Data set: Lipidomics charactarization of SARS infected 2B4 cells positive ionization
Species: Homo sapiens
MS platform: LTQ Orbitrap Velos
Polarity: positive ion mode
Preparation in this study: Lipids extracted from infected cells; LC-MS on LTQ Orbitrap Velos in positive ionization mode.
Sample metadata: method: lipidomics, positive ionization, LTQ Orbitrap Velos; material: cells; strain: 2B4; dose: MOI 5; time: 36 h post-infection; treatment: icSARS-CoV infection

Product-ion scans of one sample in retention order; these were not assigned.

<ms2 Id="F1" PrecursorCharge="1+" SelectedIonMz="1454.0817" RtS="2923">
<mz>1394.968 917.806 903.769 760.646 748.707 747.703 746.650 736.846 735.584 734.599 733.693 732.758 722.655 721.714 720.640 719.714 718.589 707.607 706.637 693.595</mz>
<int>85 127 57 46 187 91 89 80 89 935 147 69 105 269 999 128 46 74 83 38</int>
</ms2>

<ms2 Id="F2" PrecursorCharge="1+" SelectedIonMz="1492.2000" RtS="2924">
<mz>1433.219 929.706 772.660 760.677 748.675 747.644 746.663 745.682 732.586 720.658</mz>
<int>46 79 105 247 38 79 999 46 89 90</int>
</ms2>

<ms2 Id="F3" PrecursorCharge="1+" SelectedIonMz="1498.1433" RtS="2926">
<mz>1439.406 970.177 921.694 885.684 796.831 792.613 780.901 774.873 766.725 766.117 764.697 762.544 761.681 751.765 750.688 749.607 748.739 738.609 736.724 735.743 732.668 707.586</mz>
<int>392 296 270 476 723 277 243 329 592 258 647 821 583 266 725 319 380 283 529 343 999 267</int>
</ms2>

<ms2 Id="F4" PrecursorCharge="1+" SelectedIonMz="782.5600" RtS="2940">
<mz>723.519 641.561 627.550 599.519 183.982</mz>
<int>716 999 169 126 549</int>
</ms2>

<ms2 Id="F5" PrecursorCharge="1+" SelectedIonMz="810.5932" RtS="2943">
<mz>752.612 751.589 750.631 627.583 625.569 184.905 184.033</mz>
<int>50 999 77 170 75 41 855</int>
</ms2>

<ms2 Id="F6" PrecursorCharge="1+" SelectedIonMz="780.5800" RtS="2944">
<mz>762.624 761.617 721.508 639.612 638.615 611.585 420.308 419.310 418.306 394.278 393.296 392.299 389.306 388.307 387.306 184.033</mz>
<int>319 75 46 266 33 61 57 85 50 488 999 685 285 429 240 65</int>
</ms2>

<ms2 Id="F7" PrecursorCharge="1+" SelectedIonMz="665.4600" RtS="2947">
<mz>609.394 553.332 552.329 497.269 496.266 495.265 441.207 440.204 439.200</mz>
<int>146 607 270 999 722 124 123 133 44</int>
</ms2>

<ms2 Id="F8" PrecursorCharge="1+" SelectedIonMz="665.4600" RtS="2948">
<mz>610.146 609.447 608.539 553.409 552.411</mz>
<int>50 999 231 138 63</int>
</ms2>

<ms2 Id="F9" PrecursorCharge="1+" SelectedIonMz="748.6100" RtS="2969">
<mz>730.519 385.265 364.252 186.016 184.982 184.011</mz>
<int>49 83 215 88 256 999</int>
</ms2>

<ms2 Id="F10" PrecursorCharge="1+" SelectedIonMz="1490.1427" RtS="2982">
<mz>1431.193 1307.119 929.703 927.787 915.384 786.760 784.858 773.584 772.711 770.878 760.711 758.592 747.901 746.644 745.700 744.679 732.671 730.746 720.707 718.679</mz>
<int>40 45 44 55 31 98 32 32 476 59 227 249 68 999 90 657 210 64 153 213</int>
</ms2>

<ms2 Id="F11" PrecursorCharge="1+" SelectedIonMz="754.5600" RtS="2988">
<mz>736.614 614.416 613.593 394.283 393.309 392.309 363.287 362.284 361.284</mz>
<int>89 42 999 147 266 177 50 72 41</int>
</ms2>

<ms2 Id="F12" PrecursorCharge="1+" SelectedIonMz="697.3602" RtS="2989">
<mz>680.273 641.549 339.991 323.283 305.286</mz>
<int>814 43 243 999 183</int>
</ms2>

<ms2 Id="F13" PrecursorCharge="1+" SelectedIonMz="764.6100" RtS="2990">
<mz>186.077 185.076 184.073</mz>
<int>102 248 999</int>
</ms2>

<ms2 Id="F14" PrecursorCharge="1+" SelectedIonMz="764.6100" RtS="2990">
<mz>623.541 378.251 186.022 185.008 184.034</mz>
<int>58 46 108 261 999</int>
</ms2>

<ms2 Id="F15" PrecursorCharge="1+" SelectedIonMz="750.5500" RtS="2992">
<mz>732.573 707.550 609.562 392.285 390.261 387.292 365.273 364.241 361.263 359.240 184.074</mz>
<int>340 280 158 440 680 461 56 999 164 138 55</int>
</ms2>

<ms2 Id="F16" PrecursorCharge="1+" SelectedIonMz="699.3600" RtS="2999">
<mz>682.296 680.747 342.005 341.046 339.967 325.382 324.336 323.315 307.324 306.325 305.353</mz>
<int>999 31 138 68 78 341 299 747 46 31 110</int>
</ms2>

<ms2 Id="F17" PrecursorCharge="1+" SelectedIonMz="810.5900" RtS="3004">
<mz>751.600 750.701 627.583 184.062</mz>
<int>999 36 179 303</int>
</ms2>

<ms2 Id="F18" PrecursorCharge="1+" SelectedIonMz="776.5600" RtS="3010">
<mz>758.571 733.552 732.526 635.583 591.556 392.271 390.251 387.267 385.257 185.010 184.012</mz>
<int>165 57 45 61 59 999 112 45 357 36 213</int>
</ms2>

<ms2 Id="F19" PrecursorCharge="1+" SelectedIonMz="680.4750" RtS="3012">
<mz>663.466 662.565 624.414 623.581 606.542 568.373 539.610 537.515 500.606 495.435 369.401 367.284 341.318 323.395 311.280 297.203 291.230 185.077 184.100</mz>
<int>235 368 999 165 46 71 60 57 47 34 122 33 39 74 824 33 33 43 83</int>
</ms2>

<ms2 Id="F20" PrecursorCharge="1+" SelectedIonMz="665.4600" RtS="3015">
<mz>609.394 608.390 553.332 552.329 551.327 497.269 496.266 495.262 441.208 440.203</mz>
<int>176 42 999 488 45 305 235 40 36 38</int>
</ms2>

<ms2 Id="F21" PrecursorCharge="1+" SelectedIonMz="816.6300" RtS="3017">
<mz>757.538 631.582 432.281 185.969 184.984 184.004</mz>
<int>66 103 44 46 195 999</int>
</ms2>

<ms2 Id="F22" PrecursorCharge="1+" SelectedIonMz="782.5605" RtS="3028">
<mz>723.526 722.728 641.599 640.612 639.654 627.562 613.566 599.538 184.012</mz>
<int>999 52 796 142 62 159 35 169 834</int>
</ms2>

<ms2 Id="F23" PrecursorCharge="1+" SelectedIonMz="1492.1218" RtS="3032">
<mz>1432.989 972.886 943.741 929.847 789.688 788.785 786.611 774.696 772.839 761.697 760.672 758.717 748.737 747.639 746.698 745.714 744.702 734.633 732.568 720.645 703.616 605.528</mz>
<int>44 53 34 47 72 61 76 169 73 47 741 39 56 54 999 75 53 169 608 55 39 271</int>
</ms2>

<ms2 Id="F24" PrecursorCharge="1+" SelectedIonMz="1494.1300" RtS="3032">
<mz>1435.128 943.771 917.699 802.833 789.749 788.650 776.688 774.723 762.676 761.612 760.577 748.722 747.667 746.700 734.597 733.591 732.577 721.624 720.692 706.643 705.625 606.621</mz>
<int>156 64 112 63 79 405 83 175 337 201 999 328 215 211 968 182 252 50 136 309 62 83</int>
</ms2>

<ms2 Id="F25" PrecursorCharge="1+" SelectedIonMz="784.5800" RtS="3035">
<mz>741.575 725.556 724.565 643.640 629.624 601.563 185.024 184.026</mz>
<int>46 318 170 311 81 47 40 999</int>
</ms2>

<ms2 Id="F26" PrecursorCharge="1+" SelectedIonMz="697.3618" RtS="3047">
<mz>680.300 339.995 323.285 305.283</mz>
<int>844 228 999 161</int>
</ms2>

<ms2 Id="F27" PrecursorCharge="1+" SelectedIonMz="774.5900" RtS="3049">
<mz>731.523 633.590 632.647 605.583 390.250 385.239 184.980 184.000</mz>
<int>109 290 30 33 111 45 82 999</int>
</ms2>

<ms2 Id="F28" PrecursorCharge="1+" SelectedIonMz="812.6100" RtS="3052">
<mz>794.677 753.565 752.585 628.494 627.579 185.002 184.018</mz>
<int>77 161 202 51 999 78 949</int>
</ms2>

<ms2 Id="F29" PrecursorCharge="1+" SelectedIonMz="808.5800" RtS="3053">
<mz>790.644 749.568 748.685 667.619 646.649 639.618 628.641 625.574 184.998 184.022</mz>
<int>42 502 40 144 45 55 92 91 36 999</int>
</ms2>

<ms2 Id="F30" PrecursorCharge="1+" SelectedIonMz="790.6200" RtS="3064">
<mz>649.525 605.582 186.006 185.006 184.012</mz>
<int>62 195 64 240 999</int>
</ms2>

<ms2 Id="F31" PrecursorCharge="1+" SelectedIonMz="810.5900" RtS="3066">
<mz>751.554 750.611 669.606 655.580 627.558 625.537 184.987 183.993</mz>
<int>964 151 51 37 176 90 40 999</int>
</ms2>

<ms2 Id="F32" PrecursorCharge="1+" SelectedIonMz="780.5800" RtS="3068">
<mz>762.604 761.618 721.519 640.285 639.596 422.319 421.317 420.314 418.306 417.339 394.289 393.297 392.293 391.322 390.272 389.299 388.289 387.295 364.255 363.321 266.229 184.030</mz>
<int>311 33 79 35 999 52 94 73 198 360 198 389 342 125 347 123 157 80 667 48 36 103</int>
</ms2>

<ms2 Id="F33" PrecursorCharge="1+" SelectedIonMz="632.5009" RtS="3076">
<mz>615.535 614.763 613.680 597.390 577.424 559.424 558.736 557.648 503.246 447.212 391.120 349.310 347.335 342.361 341.351 321.305 293.358 291.309 267.246 266.244 265.243 264.275</mz>
<int>467 360 96 63 265 283 99 79 999 285 61 86 86 102 133 47 157 56 48 58 155 62</int>
</ms2>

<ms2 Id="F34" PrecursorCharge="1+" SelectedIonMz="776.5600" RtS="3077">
<mz>758.600 733.565 635.601 591.603 392.920 392.289 390.282 387.300 385.290 185.034 184.034</mz>
<int>161 160 74 104 47 999 129 54 378 37 287</int>
</ms2>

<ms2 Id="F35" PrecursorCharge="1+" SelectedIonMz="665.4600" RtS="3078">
<mz>610.069 609.406 608.473 553.367 552.363</mz>
<int>59 999 235 129 60</int>
</ms2>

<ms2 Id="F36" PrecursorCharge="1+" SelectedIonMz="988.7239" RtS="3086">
<mz>970.789 958.954 943.945 928.855 915.885 887.666 881.777 871.108 864.539 749.694 747.464 687.673 663.669 646.843 628.694 625.485 619.726 611.687 605.666 604.633 603.620 377.269</mz>
<int>999 184 177 85 141 142 99 175 464 110 116 104 83 292 88 91 80 111 172 137 103 93</int>
</ms2>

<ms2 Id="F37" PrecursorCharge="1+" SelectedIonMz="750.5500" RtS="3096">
<mz>732.579 707.503 609.546 392.264 390.281 387.280 365.284 364.242 361.262 359.253 266.251 184.014</mz>
<int>297 48 169 383 684 448 50 999 175 104 33 69</int>
</ms2>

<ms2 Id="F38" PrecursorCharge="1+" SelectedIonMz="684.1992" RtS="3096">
<mz>429.086 418.993 400.983 359.027 355.068 342.995 341.016 324.985 299.060 285.008 281.050 266.283 239.094 227.021 225.042 223.062 221.083 167.055 149.044 91.057</mz>
<int>30 73 102 999 235 51 492 88 184 397 115 66 177 30 340 50 311 127 367 105</int>
</ms2>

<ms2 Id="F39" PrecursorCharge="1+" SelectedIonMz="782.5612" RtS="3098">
<mz>764.661 723.531 641.613 627.585 599.577 394.330 393.313 392.294 391.295 390.311 184.058</mz>
<int>41 999 251 109 172 38 73 66 31 34 545</int>
</ms2>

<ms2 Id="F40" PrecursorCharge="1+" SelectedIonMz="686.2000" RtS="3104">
<mz>361.024 360.027 359.027 357.066 355.067 343.015 342.017 341.016 301.058 299.061 287.005 286.008 285.008 281.050 239.094 227.037 225.042 223.079 221.083 167.055 149.044 91.057</mz>
<int>999 530 891 174 166 453 268 441 172 204 297 181 497 145 299 176 572 177 464 259 798 277</int>
</ms2>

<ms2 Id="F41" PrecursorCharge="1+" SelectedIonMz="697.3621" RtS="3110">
<mz>680.345 679.714 678.873 641.492 339.991 323.293 305.272</mz>
<int>666 95 30 232 223 999 170</int>
</ms2>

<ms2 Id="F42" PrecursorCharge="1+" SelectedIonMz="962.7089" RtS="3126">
<mz>951.134 945.963 944.887 927.173 891.779 828.614 826.662 781.908 760.637 744.600 696.487 691.858 663.729 638.871 625.916 605.495 604.708 598.486 577.650 563.377 488.417 231.267</mz>
<int>221 437 999 163 120 121 195 273 105 127 129 226 260 176 229 148 168 97 252 106 123 211</int>
</ms2>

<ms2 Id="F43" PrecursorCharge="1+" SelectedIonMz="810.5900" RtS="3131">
<mz>752.598 751.569 750.574 669.592 655.604 648.687 627.568 625.559 184.036</mz>
<int>42 904 125 163 102 36 136 180 999</int>
</ms2>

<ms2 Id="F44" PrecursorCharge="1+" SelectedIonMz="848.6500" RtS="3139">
<mz>789.611 788.605 747.685 707.640 663.675 577.573 184.050</mz>
<int>44 109 38 851 70 33 999</int>
</ms2>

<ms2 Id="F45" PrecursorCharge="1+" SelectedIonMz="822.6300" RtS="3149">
<mz>763.604 762.609 681.626 554.398 185.003 184.020</mz>
<int>181 47 655 52 39 999</int>
</ms2>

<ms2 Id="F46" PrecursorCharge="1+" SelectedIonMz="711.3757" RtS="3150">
<mz>694.265 655.498 339.987 337.317 319.313</mz>
<int>690 132 201 999 185</int>
</ms2>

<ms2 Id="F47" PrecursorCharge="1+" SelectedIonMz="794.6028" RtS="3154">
<mz>735.608 653.630 639.618 614.661 526.382 184.057</mz>
<int>999 805 87 69 41 713</int>
</ms2>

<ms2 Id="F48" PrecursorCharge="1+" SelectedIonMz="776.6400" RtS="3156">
<mz>758.587 733.543 392.291 390.292 385.281 186.014 185.007 184.024</mz>
<int>97 81 439 54 151 82 220 999</int>
</ms2>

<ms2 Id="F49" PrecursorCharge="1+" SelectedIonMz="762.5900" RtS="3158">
<mz>621.600 577.568 186.010 185.001 184.016</mz>
<int>37 119 68 201 999</int>
</ms2>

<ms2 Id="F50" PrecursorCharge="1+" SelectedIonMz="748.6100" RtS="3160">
<mz>730.528 607.591 385.275 364.248 186.019 185.020 184.028</mz>
<int>49 198 89 231 48 161 999</int>
</ms2>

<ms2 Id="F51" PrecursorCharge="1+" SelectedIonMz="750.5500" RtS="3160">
<mz>387.287 364.259 266.282 186.077 185.076 184.072</mz>
<int>120 32 31 147 281 999</int>
</ms2>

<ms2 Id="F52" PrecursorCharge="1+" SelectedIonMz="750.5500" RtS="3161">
<mz>732.570 707.569 609.579 392.288 390.289 387.286 365.255 364.259 361.274 359.264 266.242 186.029 185.010 184.025</mz>
<int>333 42 122 393 675 453 62 999 175 108 32 31 69 213</int>
</ms2>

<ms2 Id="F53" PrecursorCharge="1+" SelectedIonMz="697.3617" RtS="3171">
<mz>680.378 679.674 641.517 585.464 339.969 323.310 305.291</mz>
<int>774 218 641 75 257 999 185</int>
</ms2>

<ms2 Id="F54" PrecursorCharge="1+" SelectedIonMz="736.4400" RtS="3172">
<mz>719.288 612.550 611.583 590.675 589.557 380.370 379.384 362.367 361.372 322.994 321.971 294.317 186.050 184.998 184.018</mz>
<int>514 63 71 35 36 864 266 237 71 44 165 48 62 243 999</int>
</ms2>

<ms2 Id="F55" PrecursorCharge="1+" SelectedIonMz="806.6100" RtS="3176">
<mz>788.651 665.641 446.352 422.339 421.349 420.337 418.342 415.331 392.302 386.289 361.274 184.022</mz>
<int>234 206 999 67 129 84 66 282 581 42 161 96</int>
</ms2>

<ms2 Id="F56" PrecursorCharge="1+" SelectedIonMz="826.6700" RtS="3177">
<mz>808.694 784.600 783.586 767.561 685.660 646.658 641.649 627.587 184.996 184.019</mz>
<int>290 58 171 70 164 59 41 999 76 430</int>
</ms2>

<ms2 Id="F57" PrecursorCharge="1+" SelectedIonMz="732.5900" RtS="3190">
<mz>714.609 591.582 394.266 393.292 392.296 365.259 364.244 341.268 340.282 339.282 184.033</mz>
<int>305 251 611 999 603 53 37 149 247 143 565</int>
</ms2>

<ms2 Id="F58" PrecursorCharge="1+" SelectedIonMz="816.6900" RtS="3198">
<mz>798.717 797.721 757.556 631.597 185.994 185.008 184.017</mz>
<int>166 95 58 136 133 218 999</int>
</ms2>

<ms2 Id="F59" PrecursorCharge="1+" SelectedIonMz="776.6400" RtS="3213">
<mz>758.579 652.640 392.309 385.299 186.027 185.027 184.017</mz>
<int>30 158 130 47 76 243 999</int>
</ms2>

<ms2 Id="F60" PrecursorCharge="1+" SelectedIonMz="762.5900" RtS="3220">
<mz>577.524 322.285 185.998 184.975 183.999</mz>
<int>127 49 75 193 999</int>
</ms2>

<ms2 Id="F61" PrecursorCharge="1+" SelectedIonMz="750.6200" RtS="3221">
<mz>186.077 185.076 184.073</mz>
<int>100 239 999</int>
</ms2>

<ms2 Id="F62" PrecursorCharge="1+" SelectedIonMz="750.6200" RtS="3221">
<mz>732.548 609.652 392.287 390.273 387.287 365.231 364.255 361.245 359.289 186.031 185.045 184.045</mz>
<int>141 64 168 290 208 30 430 79 40 112 303 999</int>
</ms2>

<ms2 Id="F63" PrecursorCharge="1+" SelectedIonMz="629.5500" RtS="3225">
<mz>612.614 611.582 537.536 389.298 387.282 369.327 345.268 343.279 342.296 341.287 331.318 313.226 297.236 295.209 287.205 285.227 271.193 264.240 229.117 215.130 203.122 201.102</mz>
<int>81 999 56 809 729 59 113 136 265 508 49 542 37 191 35 35 60 44 39 92 52 65</int>
</ms2>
